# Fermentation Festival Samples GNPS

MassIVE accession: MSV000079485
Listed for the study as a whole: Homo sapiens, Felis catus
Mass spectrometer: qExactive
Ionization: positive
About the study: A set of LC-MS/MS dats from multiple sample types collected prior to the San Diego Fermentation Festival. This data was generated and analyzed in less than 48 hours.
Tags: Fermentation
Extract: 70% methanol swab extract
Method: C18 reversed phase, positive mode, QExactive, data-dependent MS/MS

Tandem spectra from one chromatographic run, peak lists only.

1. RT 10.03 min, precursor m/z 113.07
113.0596 = 12%; 113.0712 = 63%; 113.0837 = 13%; 113.0904 = 86%; 113.1074 = 100%

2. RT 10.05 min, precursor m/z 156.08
110.0715 = 100%; 114.0666 = 14%; 139.0740 = 24%; 139.1226 = 3%; 156.0797 = 4%

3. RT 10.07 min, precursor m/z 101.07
101.0349 = 75%; 101.0713 = 100%; 101.1077 = 35%

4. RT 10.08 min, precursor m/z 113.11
113.0598 = 14%; 113.0713 = 56%; 113.0838 = 15%; 113.0905 = 86%; 113.1075 = 100%

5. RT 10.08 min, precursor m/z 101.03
101.0349 = 74%; 101.0713 = 100%; 101.0792 = 13%; 101.1076 = 27%

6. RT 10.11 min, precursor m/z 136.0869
107.0607 = 4%; 108.0811 = 1%; 108.0887 = 1%; 109.0107 = 2%; 109.0762 = 28%; 119.0603 = 8%; 121.0639 = 1%; 136.0867 = 100%

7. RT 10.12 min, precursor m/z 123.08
110.2047 = 4%; 123.0795 = 100%

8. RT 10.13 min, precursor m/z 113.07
113.0600 = 12%; 113.0712 = 58%; 113.0838 = 14%; 113.0904 = 91%; 113.1074 = 100%

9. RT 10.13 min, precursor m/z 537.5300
281.2945 = 22%; 282.2787 = 100%; 299.0609 = 1%; 299.3050 = 13%; 300.0627 = 1%

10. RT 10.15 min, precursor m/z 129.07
101.0712 = 2%; 111.0807 = 7%; 111.0917 = 10%; 112.0952 = 100%; 129.0665 = 2%

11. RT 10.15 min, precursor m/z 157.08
111.0746 = 5%; 111.0925 = 3%; 115.9642 = 100%; 121.1011 = 4%; 133.9745 = 24%; 157.0838 = 81%

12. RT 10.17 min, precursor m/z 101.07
101.0349 = 60%; 101.0713 = 100%; 101.0792 = 13%; 101.1076 = 28%

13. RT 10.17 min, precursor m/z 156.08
101.8617 = 2%; 110.0715 = 100%; 111.0919 = 2%; 112.0869 = 2%; 114.0665 = 13%; 120.8903 = 2%; 123.0790 = 3%; 128.0815 = 2%; 139.0739 = 35%; 139.1230 = 3%; 156.0796 = 9%

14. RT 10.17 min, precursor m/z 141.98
100.0509 = 100%; 100.0872 = 17%; 100.9571 = 6%; 101.0349 = 2%; 101.0712 = 4%; 111.0920 = 4%; 112.0872 = 4%; 113.9637 = 14%; 118.9675 = 61%; 124.0869 = 1%; 125.0708 = 2%; 125.1073 = 10%; 131.9743 = 2%

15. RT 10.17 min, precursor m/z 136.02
107.0609 = 1%; 109.0110 = 2%; 109.0763 = 26%; 119.0603 = 6%; 136.0215 = 100%

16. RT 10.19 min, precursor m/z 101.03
101.0349 = 72%; 101.0713 = 100%; 101.0791 = 13%; 101.1077 = 24%

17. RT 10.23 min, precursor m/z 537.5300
281.2947 = 21%; 282.2787 = 100%; 299.3049 = 13%; 300.0610 = 2%

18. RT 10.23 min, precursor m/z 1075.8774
171.0138 = 31%; 197.0112 = 22%; 213.0061 = 37%; 214.9859 = 40%; 229.0013 = 100%; 232.9959 = 20%; 247.0111 = 32%; 254.9989 = 17%; 267.0902 = 20%; 281.1060 = 20%; 283.0842 = 15%; 325.0775 = 17%; 601.4855 = 59%; 769.6693 = 27%

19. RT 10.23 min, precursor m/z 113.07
113.0598 = 13%; 113.0712 = 62%; 113.0835 = 14%; 113.0903 = 79%; 113.1075 = 100%

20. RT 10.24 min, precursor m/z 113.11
113.0598 = 11%; 113.0714 = 53%; 113.0837 = 12%; 113.0904 = 78%; 113.1074 = 100%

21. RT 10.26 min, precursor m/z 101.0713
101.0349 = 68%; 101.0713 = 100%; 101.1077 = 27%

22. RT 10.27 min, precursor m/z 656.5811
109.1014 = 18%; 111.1170 = 6%; 123.1169 = 10%; 137.1321 = 5%; 151.1478 = 1%; 165.1640 = 1%; 211.2051 = 4%; 221.2258 = 1%; 239.2364 = 17%; 355.2833 = 15%; 383.3150 = 100%; 411.3468 = 8%; 447.3475 = 3%; 551.5030 = 30%

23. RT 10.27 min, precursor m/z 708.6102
107.0854 = 3%; 109.1015 = 10%; 111.1172 = 5%; 121.1013 = 12%; 123.1170 = 4%; 135.1167 = 13%; 149.1322 = 4%; 247.2411 = 4%; 265.2521 = 22%; 409.3301 = 100%; 411.3467 = 5%; 511.5621 = 10%; 512.5674 = 12%; 603.5322 = 20%

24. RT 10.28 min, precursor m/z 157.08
111.0746 = 10%; 111.0919 = 3%; 111.1172 = 3%; 115.9643 = 100%; 133.9747 = 19%; 139.1117 = 5%; 140.0784 = 3%; 157.0835 = 74%

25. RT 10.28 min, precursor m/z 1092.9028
171.0136 = 22%; 197.0116 = 21%; 213.0071 = 37%; 214.9857 = 21%; 229.0010 = 100%; 232.9952 = 18%; 247.0113 = 28%; 254.9989 = 10%; 267.0894 = 19%; 281.1049 = 30%; 325.0769 = 10%; 339.0922 = 11%; 601.4849 = 97%; 769.6718 = 55%

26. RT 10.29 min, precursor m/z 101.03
101.0349 = 74%; 101.0713 = 100%; 101.0792 = 13%; 101.1077 = 27%

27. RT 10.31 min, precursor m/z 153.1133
101.0113 = 3%; 107.0858 = 2%; 109.0761 = 3%; 109.1015 = 2%; 110.0714 = 10%; 111.0799 = 5%; 111.0919 = 19%; 112.0359 = 7%; 112.0871 = 100%; 117.9593 = 6%; 135.1170 = 2%; 136.0867 = 28%; 140.9756 = 2%; 153.1133 = 54%

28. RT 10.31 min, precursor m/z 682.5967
109.1013 = 21%; 111.1169 = 12%; 121.1012 = 9%; 123.1168 = 16%; 125.1329 = 3%; 135.1166 = 11%; 137.1324 = 9%; 239.2372 = 22%; 247.2428 = 3%; 265.2519 = 12%; 311.2933 = 5%; 383.3147 = 100%; 409.3303 = 76%; 577.5182 = 46%

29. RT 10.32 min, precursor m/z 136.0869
107.0602 = 2%; 109.0106 = 1%; 109.0763 = 29%; 119.0605 = 6%; 121.0521 = 1%; 121.0637 = 2%; 122.1293 = 1%; 136.0868 = 100%

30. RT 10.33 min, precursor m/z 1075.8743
171.0133 = 19%; 197.0111 = 15%; 213.0063 = 33%; 214.9859 = 29%; 229.0011 = 100%; 232.9956 = 12%; 247.0119 = 28%; 254.9623 = 15%; 267.0899 = 20%; 281.1046 = 20%; 283.0845 = 17%; 325.0766 = 15%; 601.4842 = 49%; 769.6730 = 27%

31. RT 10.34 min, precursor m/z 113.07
113.0597 = 11%; 113.0713 = 65%; 113.0837 = 15%; 113.0904 = 83%; 113.1074 = 100%

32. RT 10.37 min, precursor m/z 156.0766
105.0000 = 2%; 110.0715 = 100%; 113.1077 = 2%; 114.0664 = 17%; 115.0503 = 3%; 139.0739 = 31%; 139.1230 = 4%; 156.0797 = 9%

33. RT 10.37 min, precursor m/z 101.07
101.0349 = 57%; 101.0713 = 100%; 101.0793 = 13%; 101.1077 = 28%

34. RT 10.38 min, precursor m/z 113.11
113.0243 = 2%; 113.0597 = 11%; 113.0713 = 58%; 113.0836 = 12%; 113.0904 = 84%; 113.1075 = 100%

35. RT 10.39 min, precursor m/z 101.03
101.0349 = 68%; 101.0714 = 100%; 101.0792 = 13%; 101.1077 = 24%

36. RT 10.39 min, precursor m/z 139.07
111.0796 = 7%; 112.0871 = 16%; 113.9636 = 7%; 115.9642 = 7%; 116.9721 = 46%; 121.0283 = 28%; 121.1009 = 14%; 122.0716 = 100%; 122.0794 = 19%; 124.0995 = 9%

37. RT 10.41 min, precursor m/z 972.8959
148.9216 = 3%; 197.0112 = 21%; 198.9904 = 11%; 213.0063 = 35%; 214.9855 = 32%; 229.0010 = 100%; 230.9807 = 4%; 232.9954 = 16%; 247.0108 = 19%; 353.0908 = 3%; 435.2763 = 18%; 449.2906 = 6%; 451.2742 = 3%; 937.8596 = 90%

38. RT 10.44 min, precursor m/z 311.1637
134.0807 = 3%; 135.0440 = 100%; 161.0959 = 78%; 177.0540 = 7%; 184.9799 = 2%; 203.1073 = 3%; 209.1171 = 39%; 237.1113 = 31%; 250.7669 = 2%; 311.1634 = 33%

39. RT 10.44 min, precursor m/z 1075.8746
171.0140 = 20%; 197.0111 = 19%; 213.0062 = 34%; 214.9858 = 26%; 229.0009 = 100%; 232.9961 = 16%; 247.0118 = 26%; 254.9991 = 12%; 267.0896 = 22%; 281.1047 = 17%; 283.0846 = 18%; 325.0769 = 13%; 601.4850 = 61%; 769.6743 = 22%

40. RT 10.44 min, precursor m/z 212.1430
120.0808 = 32%; 147.9042 = 5%; 177.1011 = 5%; 181.1010 = 31%; 197.1320 = 5%; 212.1431 = 100%

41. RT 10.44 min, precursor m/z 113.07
106.8921 = 4%; 113.0713 = 100%

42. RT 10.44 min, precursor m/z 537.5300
281.2946 = 23%; 282.2787 = 100%; 299.0604 = 2%; 299.3048 = 15%; 300.0610 = 3%

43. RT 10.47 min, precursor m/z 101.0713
101.0349 = 55%; 101.0713 = 100%; 101.1076 = 31%

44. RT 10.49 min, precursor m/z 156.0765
107.9136 = 2%; 110.0715 = 100%; 111.0923 = 2%; 112.0874 = 3%; 114.0662 = 18%; 115.0505 = 3%; 139.0737 = 31%; 139.1234 = 3%; 156.0789 = 9%

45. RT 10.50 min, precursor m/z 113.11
106.9489 = 2%; 113.1075 = 100%

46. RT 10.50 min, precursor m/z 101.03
101.0350 = 74%; 101.0714 = 100%; 101.0791 = 13%; 101.1077 = 26%

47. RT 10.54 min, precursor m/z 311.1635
135.0440 = 100%; 161.0959 = 78%; 175.0338 = 3%; 177.0544 = 4%; 209.1167 = 40%; 237.1119 = 30%; 311.1636 = 39%

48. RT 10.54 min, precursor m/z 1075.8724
171.0134 = 22%; 197.0113 = 21%; 213.0062 = 36%; 214.9857 = 32%; 229.0011 = 100%; 232.9957 = 17%; 240.9830 = 15%; 247.0119 = 30%; 267.0905 = 19%; 281.1047 = 23%; 297.1005 = 13%; 325.0748 = 17%; 601.4860 = 54%; 769.6766 = 31%

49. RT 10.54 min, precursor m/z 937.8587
197.0112 = 20%; 198.9909 = 13%; 213.0061 = 41%; 214.9854 = 42%; 229.0012 = 100%; 232.9965 = 19%; 247.0115 = 25%; 248.9901 = 7%; 319.2232 = 2%; 435.2762 = 8%; 451.2737 = 3%; 639.4956 = 2%; 655.4890 = 3%; 937.8621 = 13%

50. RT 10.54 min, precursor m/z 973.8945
197.0113 = 17%; 198.9903 = 5%; 213.0055 = 32%; 214.9857 = 37%; 215.9854 = 8%; 229.0012 = 94%; 230.0020 = 26%; 230.9797 = 5%; 232.9955 = 7%; 247.0108 = 14%; 435.2763 = 7%; 436.2832 = 5%; 449.2903 = 6%; 938.8636 = 100%

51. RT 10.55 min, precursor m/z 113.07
113.0595 = 10%; 113.0712 = 59%; 113.0837 = 16%; 113.0904 = 83%; 113.1074 = 100%

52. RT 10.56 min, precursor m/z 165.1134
107.0606 = 11%; 110.0714 = 5%; 111.0918 = 13%; 119.0859 = 6%; 122.0712 = 19%; 123.0665 = 13%; 123.0919 = 11%; 124.0870 = 64%; 125.0944 = 13%; 137.0598 = 6%; 137.0964 = 5%; 138.1027 = 7%; 148.0866 = 33%; 165.1136 = 100%

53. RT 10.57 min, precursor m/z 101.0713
101.0349 = 52%; 101.0713 = 100%; 101.0792 = 14%; 101.1077 = 30%

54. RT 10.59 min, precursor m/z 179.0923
110.0713 = 3%; 120.0556 = 3%; 121.0763 = 1%; 122.0714 = 1%; 136.0868 = 3%; 137.0821 = 100%; 138.0664 = 2%; 138.1024 = 5%; 161.0821 = 3%; 162.1021 = 5%; 179.0926 = 20%

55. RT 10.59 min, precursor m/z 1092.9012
171.0137 = 17%; 197.0113 = 8%; 213.0070 = 26%; 214.9851 = 20%; 229.0015 = 100%; 247.0118 = 17%; 267.0890 = 19%; 281.1053 = 23%; 283.0833 = 8%; 325.0767 = 22%; 339.0935 = 9%; 433.2986 = 20%; 601.4846 = 81%; 769.6708 = 42%

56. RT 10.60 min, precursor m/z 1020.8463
197.0113 = 18%; 213.0057 = 32%; 214.9854 = 29%; 229.0010 = 100%; 232.9968 = 16%; 240.9839 = 9%; 247.0111 = 20%; 267.0905 = 18%; 281.1056 = 18%; 283.0835 = 9%; 325.0771 = 26%; 493.2626 = 9%; 601.4848 = 68%; 769.6736 = 68%

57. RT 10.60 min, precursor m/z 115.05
115.0501 = 100%; 115.0758 = 12%; 115.0869 = 33%; 115.0949 = 95%; 115.1231 = 27%

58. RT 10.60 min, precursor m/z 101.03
101.0349 = 68%; 101.0713 = 100%; 101.0791 = 13%; 101.1077 = 22%

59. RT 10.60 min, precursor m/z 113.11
111.0915 = 3%; 113.1075 = 100%

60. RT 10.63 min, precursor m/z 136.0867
107.0603 = 1%; 108.0557 = 1%; 109.0763 = 26%; 119.0607 = 7%; 121.0640 = 1%; 136.0868 = 100%

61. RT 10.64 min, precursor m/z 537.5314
281.2946 = 21%; 282.2786 = 100%; 299.0614 = 2%; 299.3050 = 14%

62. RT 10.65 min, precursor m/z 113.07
111.0917 = 5%; 113.0712 = 100%

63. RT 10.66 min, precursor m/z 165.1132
107.0606 = 11%; 111.0796 = 5%; 111.0920 = 10%; 119.0856 = 7%; 122.0714 = 14%; 123.0665 = 12%; 123.0919 = 10%; 124.0870 = 55%; 125.0946 = 12%; 137.0594 = 5%; 137.0958 = 6%; 138.1024 = 8%; 148.0866 = 33%; 165.1134 = 100%

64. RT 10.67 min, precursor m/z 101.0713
101.0349 = 61%; 101.0713 = 100%; 101.0792 = 16%; 101.1077 = 31%

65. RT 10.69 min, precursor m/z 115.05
115.0502 = 86%; 115.0756 = 18%; 115.0869 = 25%; 115.0949 = 100%; 115.1229 = 21%

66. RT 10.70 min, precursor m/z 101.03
101.0349 = 67%; 101.0713 = 100%; 101.1077 = 23%

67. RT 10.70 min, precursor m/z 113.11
113.0597 = 11%; 113.0714 = 54%; 113.0837 = 13%; 113.0904 = 77%; 113.1074 = 100%

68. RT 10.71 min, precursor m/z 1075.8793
171.0132 = 25%; 213.0060 = 34%; 214.9853 = 30%; 229.0010 = 100%; 232.9957 = 16%; 247.0115 = 27%; 254.9616 = 15%; 254.9983 = 14%; 267.0900 = 16%; 281.1049 = 21%; 283.0845 = 15%; 325.0754 = 17%; 601.4848 = 49%; 769.6730 = 29%

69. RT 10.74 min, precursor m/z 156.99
111.0747 = 4%; 111.0920 = 3%; 114.1026 = 3%; 115.9642 = 100%; 124.1284 = 3%; 133.9749 = 19%

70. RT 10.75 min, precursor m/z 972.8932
197.0110 = 29%; 198.9911 = 13%; 213.0062 = 39%; 214.9854 = 29%; 229.0011 = 100%; 230.9806 = 4%; 231.0216 = 3%; 232.9962 = 16%; 247.0104 = 24%; 379.6501 = 4%; 435.2783 = 17%; 449.2923 = 12%; 780.1709 = 4%; 937.8599 = 88%

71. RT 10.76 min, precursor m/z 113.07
113.0238 = 3%; 113.0599 = 15%; 113.0712 = 60%; 113.0835 = 16%; 113.0903 = 89%; 113.1074 = 100%

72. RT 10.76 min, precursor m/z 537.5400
281.2946 = 24%; 282.2787 = 100%; 299.3052 = 12%

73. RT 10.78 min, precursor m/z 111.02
110.0714 = 4%; 111.0553 = 1%; 111.0676 = 2%; 111.0919 = 100%

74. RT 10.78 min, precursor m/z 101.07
101.0350 = 68%; 101.0714 = 100%; 101.0793 = 16%; 101.1077 = 34%

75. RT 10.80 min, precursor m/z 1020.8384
213.0062 = 25%; 214.9861 = 25%; 229.0008 = 100%; 240.9834 = 18%; 247.0111 = 11%; 254.9628 = 8%; 256.9773 = 9%; 267.0888 = 8%; 268.9798 = 8%; 281.1052 = 23%; 283.0871 = 9%; 325.0753 = 24%; 601.4855 = 74%; 769.6711 = 65%

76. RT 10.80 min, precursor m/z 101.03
101.0349 = 72%; 101.0713 = 100%; 101.0791 = 13%; 101.1078 = 22%

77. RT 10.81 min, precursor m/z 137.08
101.0604 = 2%; 109.0649 = 3%; 110.0715 = 23%; 120.0561 = 2%; 137.0819 = 100%

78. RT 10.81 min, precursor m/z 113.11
111.0917 = 2%; 113.1075 = 100%

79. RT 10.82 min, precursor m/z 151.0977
105.0700 = 1%; 107.0605 = 2%; 107.0857 = 6%; 109.0650 = 3%; 109.0762 = 8%; 110.0714 = 50%; 111.0793 = 72%; 123.0798 = 2%; 124.0869 = 15%; 133.1006 = 1%; 134.0712 = 10%; 151.0976 = 100%

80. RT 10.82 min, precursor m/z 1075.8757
171.0130 = 22%; 197.0108 = 17%; 213.0059 = 33%; 214.9853 = 28%; 229.0010 = 100%; 240.9826 = 14%; 247.0128 = 29%; 254.9618 = 15%; 267.0888 = 13%; 281.1048 = 22%; 283.0838 = 17%; 325.0772 = 15%; 601.4857 = 59%; 769.6685 = 37%

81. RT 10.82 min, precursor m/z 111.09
110.0714 = 4%; 111.0559 = 1%; 111.0676 = 2%; 111.0918 = 100%

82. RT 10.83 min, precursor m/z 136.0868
107.0608 = 1%; 109.0111 = 1%; 109.0763 = 31%; 119.0606 = 7%; 121.0640 = 1%; 136.0867 = 100%

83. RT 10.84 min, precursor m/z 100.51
100.0396 = 4%; 100.0510 = 12%; 100.0760 = 100%; 100.1126 = 8%

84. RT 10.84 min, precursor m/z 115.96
115.9639 = 17%; 116.0172 = 4%; 116.1072 = 40%; 116.1435 = 100%

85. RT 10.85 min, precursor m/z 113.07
113.0598 = 13%; 113.0711 = 50%; 113.0836 = 17%; 113.0904 = 84%; 113.1074 = 100%

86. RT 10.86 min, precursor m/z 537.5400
281.2946 = 24%; 282.2785 = 100%; 299.0607 = 1%; 299.3048 = 16%; 300.0608 = 2%

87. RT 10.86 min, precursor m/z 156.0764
110.0715 = 100%; 111.0918 = 2%; 114.0665 = 15%; 139.0738 = 22%; 156.0791 = 12%

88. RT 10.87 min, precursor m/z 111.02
102.9568 = 100%

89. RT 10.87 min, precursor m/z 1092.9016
171.0135 = 27%; 197.0113 = 20%; 213.0063 = 32%; 214.9855 = 30%; 229.0006 = 100%; 247.0118 = 32%; 254.9982 = 12%; 267.0888 = 25%; 281.1046 = 28%; 283.0838 = 22%; 325.0766 = 24%; 433.2981 = 19%; 601.4833 = 99%; 769.6736 = 65%

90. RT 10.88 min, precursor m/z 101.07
101.0349 = 61%; 101.0713 = 100%; 101.1076 = 31%

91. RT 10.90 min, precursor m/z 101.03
101.0349 = 70%; 101.0713 = 100%; 101.1076 = 23%
